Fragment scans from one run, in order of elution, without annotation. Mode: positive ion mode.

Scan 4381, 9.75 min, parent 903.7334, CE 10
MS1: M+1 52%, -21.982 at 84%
903.7323 (999), 621.4793 (36), 883.1323 (33), 873.5302 (25), 874.7767 (22), 623.4798 (22), 623.5149 (22), 797.9078 (16), 575.4995 (15), 550.6701 (13), 443.0751 (12), 756.7523 (12), 769.7695 (11), 835.5096 (11), 212.2020 (10), 666.4892 (10), 887.1813 (9), 898.0267 (9), 902.1998 (9), 106.1222 (9), 624.5113 (9), 835.8281 (9)

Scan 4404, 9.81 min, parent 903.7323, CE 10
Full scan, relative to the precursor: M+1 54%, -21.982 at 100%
903.7332 (999), 874.7686 (50), 873.7509 (45), 379.7770 (37), 405.4927 (27), 550.6699 (25), 568.5396 (21), 621.4678 (21), 526.8973 (21), 349.8216 (20), 900.7257 (20), 600.4911 (20), 534.4097 (18), 622.4912 (18), 645.1884 (18), 706.0431 (18), 829.7680 (17), 454.1796 (16), 550.8473 (15), 109.1007 (15), 723.3322 (15), 840.3726 (15)

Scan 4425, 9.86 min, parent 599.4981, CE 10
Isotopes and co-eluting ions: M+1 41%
599.4963 (999), 145.0979 (59), 544.4739 (59), 133.1012 (57), 161.1302 (46), 169.1012 (44), 263.2432 (43), 245.2254 (43), 149.1322 (42), 79.0551 (40), 263.2309 (36), 109.1016 (36), 245.8208 (36), 563.7252 (34), 487.3726 (33), 346.2787 (32), 507.3517 (30), 131.0847 (30), 183.9631 (30), 532.3267 (30), 265.2511 (28), 323.2010 (28)

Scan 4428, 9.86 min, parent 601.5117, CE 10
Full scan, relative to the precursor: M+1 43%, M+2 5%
601.5113 (999), 229.1904 (43), 591.9908 (41), 510.8527 (37), 95.0842 (36), 574.8295 (34), 263.2309 (32), 365.2507 (30), 455.1874 (29), 137.1356 (28), 413.3784 (27), 81.0690 (26), 541.4323 (24), 106.0701 (23), 318.2867 (22), 276.1753 (21), 69.0610 (20), 235.2063 (20), 467.4898 (20), 126.0895 (19), 149.0971 (18), 215.1375 (18)

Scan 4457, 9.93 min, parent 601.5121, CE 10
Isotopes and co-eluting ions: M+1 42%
601.5112 (999), 109.1028 (42), 203.1797 (35), 202.1231 (32), 194.2112 (28), 111.0787 (25), 134.1021 (25), 261.2208 (25), 163.1479 (24), 245.2218 (23), 122.1062 (21), 313.9109 (18), 199.1416 (17), 332.2660 (17), 225.7709 (17), 83.0814 (16), 186.1324 (16), 210.8113 (16), 335.2454 (16), 527.4547 (16), 359.7707 (14), 71.9707 (13)

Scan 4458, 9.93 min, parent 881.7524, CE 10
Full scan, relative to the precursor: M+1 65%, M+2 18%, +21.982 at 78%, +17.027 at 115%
881.7485 (999), 599.4976 (154), 600.4981 (46), 135.1161 (41), 339.2856 (35), 533.2430 (32), 763.1565 (28), 266.2532 (23), 876.5193 (23), 112.0850 (22), 527.4833 (22), 436.3479 (21), 601.5062 (21), 516.4106 (20), 603.5269 (20), 491.4095 (19), 227.1605 (18), 95.0868 (16), 399.3542 (16), 590.8217 (16), 321.2346 (16), 382.3459 (15)

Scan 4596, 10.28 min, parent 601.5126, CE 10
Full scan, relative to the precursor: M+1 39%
601.5118 (999), 263.2296 (23), 109.1012 (21), 329.3772 (19), 69.0675 (17), 137.1319 (15), 81.0690 (14), 527.4810 (13), 164.1115 (13), 128.0603 (11), 145.0999 (11), 133.0998 (10), 238.1660 (9), 517.3342 (9), 95.0848 (9), 135.1148 (9), 475.2680 (9), 491.5546 (9), 517.9702 (9), 181.1198 (9), 166.1287 (8), 320.2674 (8)

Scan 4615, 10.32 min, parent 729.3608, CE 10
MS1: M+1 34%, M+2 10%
729.3598 (999), 483.2530 (38), 484.2569 (28), 670.3801 (18), 311.1045 (18), 269.1011 (17), 290.1310 (16), 557.2062 (13), 524.1268 (12), 335.1779 (10), 337.1946 (9), 421.8940 (9), 483.2417 (9), 289.1184 (9), 627.2823 (9), 311.0960 (8), 483.2673 (8), 558.2167 (8), 287.1004 (8), 483.2263 (8), 269.0964 (7), 362.3065 (7)

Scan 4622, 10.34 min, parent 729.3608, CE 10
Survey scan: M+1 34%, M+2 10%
729.3596 (999), 483.2536 (94), 715.4174 (59), 227.0520 (42), 627.2878 (42), 312.1113 (35), 483.2458 (30), 282.7147 (29), 340.2899 (29), 606.0985 (29), 557.2078 (26), 656.3643 (26), 227.1983 (26), 311.1035 (23), 484.4654 (23), 525.4796 (20), 403.4788 (19), 134.8339 (18), 264.2243 (18), 372.3208 (18), 463.2710 (18), 497.8210 (18)

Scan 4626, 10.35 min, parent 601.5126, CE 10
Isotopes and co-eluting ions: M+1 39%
601.5135 (999), 95.0850 (27), 263.2331 (26), 265.2519 (24), 149.1315 (20), 67.0543 (18), 159.1145 (15), 161.1302 (14), 253.1527 (13), 105.0686 (12), 257.1898 (12), 536.3773 (12), 175.1458 (12), 197.1311 (12), 93.0702 (12), 235.1409 (12), 109.0984 (12), 122.1013 (12), 171.1154 (12), 245.1287 (12), 339.2847 (12), 432.3917 (11)

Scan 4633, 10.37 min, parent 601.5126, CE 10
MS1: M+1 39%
601.5135 (999), 265.2488 (20), 119.0880 (18), 110.1034 (17), 263.2351 (17), 121.0999 (13), 109.1010 (12), 197.1324 (11), 81.0683 (11), 378.1034 (10), 247.2380 (10), 575.3843 (10), 147.1176 (9), 261.2199 (9), 135.1126 (9), 144.0896 (9), 261.2521 (9), 135.1187 (9), 176.1151 (9), 121.0603 (9), 176.1485 (9), 174.1340 (8)

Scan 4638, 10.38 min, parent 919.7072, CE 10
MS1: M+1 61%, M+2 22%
919.7035 (999), 872.7605 (41), 873.7772 (19), 893.5815 (10), 694.2469 (10), 747.6173 (9), 902.8137 (8), 845.5660 (8), 319.2627 (7), 781.4554 (7), 833.3632 (7), 716.4168 (6), 683.8917 (5), 803.1573 (5), 588.9014 (5), 647.4632 (5), 677.7547 (5), 904.1650 (5), 860.7718 (5), 873.7255 (5)

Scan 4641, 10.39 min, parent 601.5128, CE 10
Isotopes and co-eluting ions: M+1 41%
601.5120 (999), 221.1515 (13), 265.2515 (12), 546.6935 (11), 94.0688 (11), 516.4458 (11), 121.0989 (10), 308.2718 (10), 545.4845 (9), 67.0525 (8), 526.4636 (8), 81.0706 (8), 511.4727 (7), 136.1189 (7), 279.2258 (7), 175.1097 (7), 265.2423 (6), 181.1531 (6), 189.1599 (6), 364.0885 (6), 120.0884 (6), 527.4820 (6)

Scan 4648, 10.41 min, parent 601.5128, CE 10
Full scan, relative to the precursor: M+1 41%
601.5129 (999), 163.1502 (19), 93.0684 (17), 147.1146 (16), 247.2379 (14), 91.0540 (14), 263.2346 (14), 105.0705 (13), 109.1028 (12), 306.2578 (12), 83.0848 (11), 136.1206 (11), 393.2770 (11), 466.9075 (11), 81.0694 (10), 534.0229 (10), 163.1110 (9), 265.2481 (9), 331.0927 (8), 564.8062 (8), 131.0826 (8), 241.1865 (8)

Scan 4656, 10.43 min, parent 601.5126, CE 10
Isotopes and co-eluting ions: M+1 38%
601.5133 (999), 121.0998 (16), 79.0531 (15), 149.1323 (11), 342.3834 (11), 570.3434 (10), 83.0855 (9), 133.0997 (9), 107.0863 (9), 248.2457 (9), 265.2511 (8), 256.1761 (8), 392.3235 (8), 496.8531 (8), 583.4108 (7), 479.5735 (7), 189.1628 (7), 544.2709 (6), 304.2221 (6), 319.2120 (6), 553.1675 (6), 222.1602 (5)

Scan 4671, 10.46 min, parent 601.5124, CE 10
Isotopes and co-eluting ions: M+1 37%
601.5108 (999), 147.1175 (23), 221.1531 (23), 81.0697 (22), 95.0837 (21), 149.1307 (19), 135.1172 (17), 203.1416 (17), 583.4075 (16), 545.4911 (16), 121.1014 (15), 251.1759 (15), 197.1309 (14), 581.6464 (13), 167.1032 (13), 565.4025 (12), 286.1829 (12), 308.2043 (12), 204.1432 (11), 266.2518 (11), 367.2583 (11), 187.1372 (11)

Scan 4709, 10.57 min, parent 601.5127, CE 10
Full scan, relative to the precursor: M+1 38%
601.5125 (999), 95.0854 (16), 263.2362 (15), 265.2515 (14), 545.4884 (14), 133.1013 (13), 93.0691 (13), 69.0707 (8), 135.1148 (8), 388.2637 (7), 536.1438 (6), 67.0544 (6), 119.0838 (6), 163.1482 (6), 149.1305 (6), 175.1487 (6), 389.2305 (6), 546.4909 (5), 266.2534 (5), 81.0690 (5)

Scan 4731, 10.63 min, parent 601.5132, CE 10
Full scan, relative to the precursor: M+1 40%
601.5130 (999), 121.1010 (30), 175.1455 (26), 209.1283 (24), 81.0680 (23), 197.1304 (21), 583.4038 (21), 93.0708 (20), 235.1443 (20), 269.1878 (20), 145.0988 (19), 159.1144 (19), 221.1489 (19), 181.0981 (18), 403.2267 (17), 290.1932 (17), 163.1133 (16), 133.0995 (16), 207.1130 (15), 109.1028 (15), 119.0846 (15), 337.2730 (14)

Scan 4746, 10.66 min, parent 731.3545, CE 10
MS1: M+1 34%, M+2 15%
731.3555 (999), 731.3923 (18)

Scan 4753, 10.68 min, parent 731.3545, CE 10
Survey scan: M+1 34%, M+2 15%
731.3555 (999), 731.3904 (18)

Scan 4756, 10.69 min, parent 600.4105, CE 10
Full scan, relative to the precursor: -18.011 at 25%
600.4099 (999), 159.1144 (217), 149.1325 (173), 105.0696 (153), 233.1515 (146), 145.0991 (145), 133.1003 (139), 265.2497 (133), 583.4094 (128), 209.1281 (122), 263.2380 (122), 119.0847 (120), 81.0691 (114), 107.0838 (114), 319.2612 (113), 299.1960 (108), 221.1505 (104), 171.1150 (101), 175.1482 (101), 235.1438 (100), 67.0539 (100), 163.1450 (100)

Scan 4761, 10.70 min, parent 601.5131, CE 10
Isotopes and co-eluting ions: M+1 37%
601.5135 (999), 265.2504 (17), 263.2312 (11), 416.9152 (10), 163.1469 (10), 192.1827 (9), 151.0753 (9), 95.0864 (9), 185.1305 (8), 135.1165 (8), 105.0703 (7), 81.0687 (7), 445.9509 (7), 537.8416 (7), 77.0386 (7), 121.0989 (7), 425.3430 (7), 67.0543 (6), 149.1315 (6), 576.6516 (6), 191.1755 (6), 151.1089 (6)

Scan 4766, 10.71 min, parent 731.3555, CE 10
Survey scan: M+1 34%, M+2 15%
731.3549 (999), 313.2692 (21), 569.7701 (21), 453.2392 (18), 712.8841 (18), 599.4852 (16), 645.8306 (16), 629.7634 (16), 684.8694 (15), 624.8061 (13), 705.9816 (13), 606.1146 (10), 613.2943 (10), 617.6384 (9), 129.1254 (9), 238.9065 (9), 430.7989 (9), 531.8631 (9), 567.0915 (9), 601.3843 (9), 672.1918 (9), 93.0268 (8)

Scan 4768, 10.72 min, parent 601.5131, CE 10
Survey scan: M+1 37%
601.5122 (999), 265.2495 (12), 81.0685 (10), 247.2422 (10), 79.0530 (8), 147.1171 (7), 145.0998 (7), 67.0534 (7), 167.1421 (6), 95.0831 (6), 156.0939 (6), 226.1685 (6), 363.6579 (6), 229.1561 (6), 96.0872 (5), 91.0536 (5), 119.0859 (5)

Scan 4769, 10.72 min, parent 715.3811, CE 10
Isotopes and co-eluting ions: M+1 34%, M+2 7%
715.3808 (999), 287.1084 (163), 349.1926 (36), 470.2679 (33), 287.1177 (30), 490.8353 (26), 370.9097 (23), 288.1140 (22), 546.4060 (20), 320.0833 (17), 457.3612 (15), 463.9944 (14), 359.2108 (13), 469.2720 (12), 184.0683 (12), 161.0947 (11), 339.1342 (9), 471.2862 (9), 523.5502 (9), 650.1196 (9), 60.0786 (9), 559.9935 (9)

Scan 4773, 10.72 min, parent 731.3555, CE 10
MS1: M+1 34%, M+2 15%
731.3468 (999), 731.3642 (366), 631.9545 (174), 578.5425 (116), 246.0468 (94), 320.3281 (87), 533.4161 (81), 710.1837 (71), 622.9436 (68), 725.0919 (65), 156.0829 (58), 86.9289 (58), 107.9987 (52), 122.0965 (52), 134.1577 (52), 713.5888 (52), 64.0629 (48), 128.1077 (48), 143.1383 (48), 176.8976 (48), 241.9672 (48), 371.0424 (48)

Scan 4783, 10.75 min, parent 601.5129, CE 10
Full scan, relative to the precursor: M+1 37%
601.5129 (999), 263.2333 (10), 401.3350 (9), 95.0868 (9), 109.0998 (7), 544.4859 (7), 135.1169 (7), 472.8672 (6), 93.0681 (6), 119.0823 (6), 545.4853 (6), 321.1846 (5), 131.0831 (5)

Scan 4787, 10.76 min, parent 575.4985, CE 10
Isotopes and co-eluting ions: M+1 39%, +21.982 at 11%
575.4982 (999), 109.1010 (16), 569.9929 (9), 81.0698 (9), 149.1309 (9), 122.1042 (8), 79.0537 (8), 378.8874 (8), 239.2355 (8), 573.5213 (6), 105.0705 (6), 265.2532 (6), 177.1572 (5), 528.9194 (5), 107.0853 (5), 489.0386 (5)

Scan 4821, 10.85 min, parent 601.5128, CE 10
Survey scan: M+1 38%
601.5120 (999), 438.0339 (16), 265.2499 (15), 81.0696 (12), 561.4859 (10), 109.0999 (9), 247.2414 (9), 266.2495 (8), 93.0700 (8), 95.0843 (7), 339.2881 (7), 339.2991 (7), 205.2097 (6), 91.0528 (6), 544.4800 (6), 79.0548 (6), 391.2570 (6), 288.1991 (5), 69.0687 (5), 149.1318 (5)

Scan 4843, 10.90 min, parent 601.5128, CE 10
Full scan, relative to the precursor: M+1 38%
601.5121 (999), 247.2409 (15), 109.1012 (13), 181.1194 (12), 265.2508 (11), 121.1003 (10), 544.4797 (10), 105.0703 (10), 119.0846 (10), 263.2341 (8), 171.1149 (8), 122.1038 (7), 156.0924 (7), 391.2765 (7), 527.4873 (7), 175.1483 (6), 367.2631 (6), 95.0844 (6), 165.0901 (6), 150.1333 (6), 504.4456 (6), 548.7849 (6)

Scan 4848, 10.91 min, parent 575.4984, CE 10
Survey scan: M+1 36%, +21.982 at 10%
575.4977 (999), 263.2350 (10), 343.8512 (10), 95.0829 (9), 245.2235 (9), 67.0551 (7), 123.1163 (7), 55.0536 (7), 107.0842 (7), 516.1799 (6), 85.1014 (6), 137.1306 (6), 240.2374 (5), 342.9819 (5), 513.5522 (5)

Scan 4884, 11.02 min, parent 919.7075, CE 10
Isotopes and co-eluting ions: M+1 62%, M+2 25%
919.7056 (999), 919.7510 (20)

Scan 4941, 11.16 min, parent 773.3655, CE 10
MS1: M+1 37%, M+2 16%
773.3654 (999), 757.3935 (5)

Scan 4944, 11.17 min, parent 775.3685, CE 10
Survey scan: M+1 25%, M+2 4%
775.3680 (999), 515.7413 (13), 470.7420 (11), 575.6273 (9), 706.3684 (8), 773.3652 (8), 247.1179 (6), 470.7094 (6), 643.4557 (6), 721.2035 (6), 760.6895 (6)

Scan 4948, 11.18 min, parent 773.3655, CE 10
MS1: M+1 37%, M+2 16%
773.3654 (999), 757.3942 (9)

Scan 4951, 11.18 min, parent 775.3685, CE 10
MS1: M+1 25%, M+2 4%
775.3683 (999), 644.4010 (19), 706.3627 (18), 701.0468 (15), 763.8358 (15), 551.1480 (15), 346.6948 (14), 684.0639 (14), 301.2129 (13), 628.7798 (12), 575.1784 (11), 753.3310 (9), 606.9604 (9), 714.8622 (9), 177.0877 (8), 739.0588 (8), 748.7463 (8), 580.8995 (8), 529.2670 (7), 562.3493 (7), 712.0838 (7), 755.1955 (7)

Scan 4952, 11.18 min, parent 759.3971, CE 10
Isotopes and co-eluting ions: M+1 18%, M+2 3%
759.3959 (999), 512.2870 (145), 511.2850 (64), 513.2875 (52), 511.2973 (39), 698.3724 (39), 311.1053 (31), 167.0321 (25), 699.3792 (24), 752.0657 (18), 477.1851 (16), 746.0411 (16), 757.4800 (16), 551.5991 (15), 639.3154 (15), 723.0764 (15), 427.2176 (14), 271.1011 (14), 351.2381 (13), 513.3009 (13), 313.1098 (12), 755.9784 (12)

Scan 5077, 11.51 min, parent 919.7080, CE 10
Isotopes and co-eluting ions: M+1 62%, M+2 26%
919.7086 (999), 872.7631 (49), 873.7654 (23), 874.7702 (11), 681.2260 (8), 879.5429 (7), 742.7162 (7), 901.4868 (7), 873.7902 (6)

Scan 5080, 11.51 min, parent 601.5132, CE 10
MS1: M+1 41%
601.5121 (999), 509.3550 (21), 287.1986 (14), 133.1013 (14), 221.1545 (13), 171.1153 (12), 95.0839 (11), 293.9282 (10), 109.0665 (10), 136.1190 (9), 387.2445 (9), 159.1115 (9), 111.1147 (9), 443.3698 (9), 237.1613 (8), 417.2743 (8), 265.2532 (8), 81.0681 (8), 133.1079 (8), 228.1787 (8), 316.2647 (8), 263.2318 (7)

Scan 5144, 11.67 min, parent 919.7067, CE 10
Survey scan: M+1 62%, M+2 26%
919.7070 (999), 872.7640 (62), 873.7672 (31)

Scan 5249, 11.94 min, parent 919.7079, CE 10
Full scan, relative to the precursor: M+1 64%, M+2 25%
919.7073 (999), 872.7634 (62), 873.7728 (47), 873.7528 (22), 875.7585 (9), 874.7736 (7), 814.1191 (5), 679.9429 (5)

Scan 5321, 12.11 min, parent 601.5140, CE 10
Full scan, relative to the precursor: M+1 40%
601.5116 (999), 263.2362 (24), 123.1149 (15), 135.1143 (12), 319.2610 (10), 339.2871 (9), 247.2386 (9), 161.1330 (8), 147.1154 (8), 265.2486 (7), 265.2129 (7), 135.1228 (6), 271.2362 (6), 341.2907 (6), 468.7864 (6), 485.3543 (6), 183.1702 (6), 527.4724 (6), 318.2523 (5), 450.0024 (5), 482.8963 (5)

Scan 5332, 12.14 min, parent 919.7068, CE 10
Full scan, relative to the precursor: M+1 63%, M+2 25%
919.7084 (999), 872.7645 (51), 873.7656 (19), 873.7826 (8), 874.7719 (6), 875.7556 (5)

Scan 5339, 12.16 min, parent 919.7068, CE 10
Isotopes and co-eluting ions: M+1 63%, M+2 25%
919.7080 (999), 872.7628 (27), 873.7657 (22), 872.7778 (14), 873.7779 (11), 874.7687 (9), 728.1683 (6), 575.5001 (6)

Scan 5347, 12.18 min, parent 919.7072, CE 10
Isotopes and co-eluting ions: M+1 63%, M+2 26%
919.7081 (999), 873.7681 (35), 872.7693 (26), 561.4334 (6), 815.0496 (6), 782.7076 (5), 621.6779 (5)

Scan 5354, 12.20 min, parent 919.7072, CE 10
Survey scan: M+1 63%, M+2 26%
919.7083 (999), 872.7604 (47), 873.7621 (46), 803.1177 (11), 874.7644 (10)

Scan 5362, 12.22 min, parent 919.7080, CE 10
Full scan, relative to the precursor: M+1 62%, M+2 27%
919.7087 (999), 872.7664 (77), 873.7723 (50), 827.7579 (8), 577.5059 (7), 874.7675 (6), 872.8116 (6), 872.7387 (6), 543.0887 (5)

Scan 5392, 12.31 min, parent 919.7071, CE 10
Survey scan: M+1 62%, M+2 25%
919.7069 (999), 872.7631 (43), 873.7634 (30), 873.3057 (7), 874.7605 (6), 889.8405 (6), 623.4902 (6), 872.8115 (6)

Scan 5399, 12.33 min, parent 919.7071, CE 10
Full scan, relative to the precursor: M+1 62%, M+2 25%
919.7075 (999), 872.7541 (42), 872.7717 (41), 873.7678 (35), 874.7712 (16), 577.5215 (13), 855.7299 (8), 777.5257 (7), 727.7463 (6)

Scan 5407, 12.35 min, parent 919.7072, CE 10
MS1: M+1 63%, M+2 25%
919.7072 (999), 872.7657 (47), 873.7633 (25), 874.7656 (10), 872.7445 (7), 826.8174 (6), 577.5215 (5), 723.1301 (5)

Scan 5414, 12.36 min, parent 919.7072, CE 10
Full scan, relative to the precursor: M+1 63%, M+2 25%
919.7074 (999), 872.7575 (47), 873.7734 (24), 873.7551 (15), 872.7744 (10), 874.7753 (8)

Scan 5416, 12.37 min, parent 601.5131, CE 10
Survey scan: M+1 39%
601.5114 (999), 265.2513 (14), 263.2312 (12), 121.1013 (10), 123.1176 (9), 339.2773 (9), 247.2367 (9), 544.4791 (9), 517.6150 (8), 542.3095 (8), 67.0550 (7), 588.4443 (7), 339.2909 (7), 265.2376 (7), 264.2398 (7), 266.2517 (6), 67.0510 (6), 283.2622 (6), 221.2233 (6), 233.1875 (6), 484.1187 (6), 91.0539 (6)

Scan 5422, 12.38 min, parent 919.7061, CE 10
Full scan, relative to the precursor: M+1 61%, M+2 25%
919.7076 (999), 872.7576 (33), 873.7604 (27), 874.7663 (7)

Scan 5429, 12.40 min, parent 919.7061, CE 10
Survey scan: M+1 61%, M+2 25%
919.7088 (999), 872.7623 (52), 873.7804 (17), 566.4789 (13), 873.7667 (11), 873.7497 (9), 791.0982 (8), 866.5119 (8), 872.7415 (8), 875.7759 (7), 663.6968 (6), 856.7382 (5)

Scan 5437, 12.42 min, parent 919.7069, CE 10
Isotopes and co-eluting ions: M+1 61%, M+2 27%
919.7080 (999), 872.7629 (50), 873.7635 (22), 827.7775 (7), 874.7692 (6)

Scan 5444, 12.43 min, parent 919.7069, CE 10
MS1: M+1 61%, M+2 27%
919.7062 (999), 872.7654 (70), 873.7619 (36), 874.7659 (11), 525.2442 (6), 833.8980 (5), 684.2173 (5), 685.4750 (5)

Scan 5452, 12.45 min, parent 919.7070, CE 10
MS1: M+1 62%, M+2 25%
919.7059 (999), 872.7609 (45), 873.7630 (44), 874.7626 (14), 577.5112 (6), 844.4559 (5)

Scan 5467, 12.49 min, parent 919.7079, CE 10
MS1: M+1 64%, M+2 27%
919.7059 (999), 872.7631 (52), 873.7578 (31), 873.7748 (17), 874.7672 (17), 874.7853 (8)

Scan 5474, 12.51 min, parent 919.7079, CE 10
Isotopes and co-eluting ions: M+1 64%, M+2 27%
919.7075 (999), 872.7612 (44), 873.7625 (33), 874.7756 (10), 839.1390 (6)

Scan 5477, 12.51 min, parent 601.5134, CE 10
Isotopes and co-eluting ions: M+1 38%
601.5114 (999), 263.2357 (14), 107.0859 (10), 81.0690 (10), 175.1503 (10), 247.2390 (10), 476.4944 (9), 79.0535 (8), 553.8028 (8), 85.1006 (8), 389.3660 (8), 91.0523 (7), 147.1127 (7), 319.2615 (7), 148.1190 (7), 190.1727 (7), 465.4310 (7), 340.2914 (6), 93.0676 (6), 135.1146 (6), 81.0731 (5)

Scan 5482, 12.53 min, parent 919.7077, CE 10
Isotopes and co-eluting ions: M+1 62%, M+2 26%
919.7066 (999), 872.7664 (43), 873.7567 (27), 873.7764 (15), 872.7522 (14), 874.7574 (9), 874.7768 (6)

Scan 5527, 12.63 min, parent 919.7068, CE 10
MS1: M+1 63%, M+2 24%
919.7070 (999), 872.7625 (46), 873.7666 (34), 873.7785 (12), 875.7568 (6), 112.1138 (5)

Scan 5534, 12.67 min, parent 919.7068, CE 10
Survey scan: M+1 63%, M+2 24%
919.7074 (999), 919.7460 (25), 919.7728 (8)

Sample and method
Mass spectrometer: Waters SYNAPT G2-S
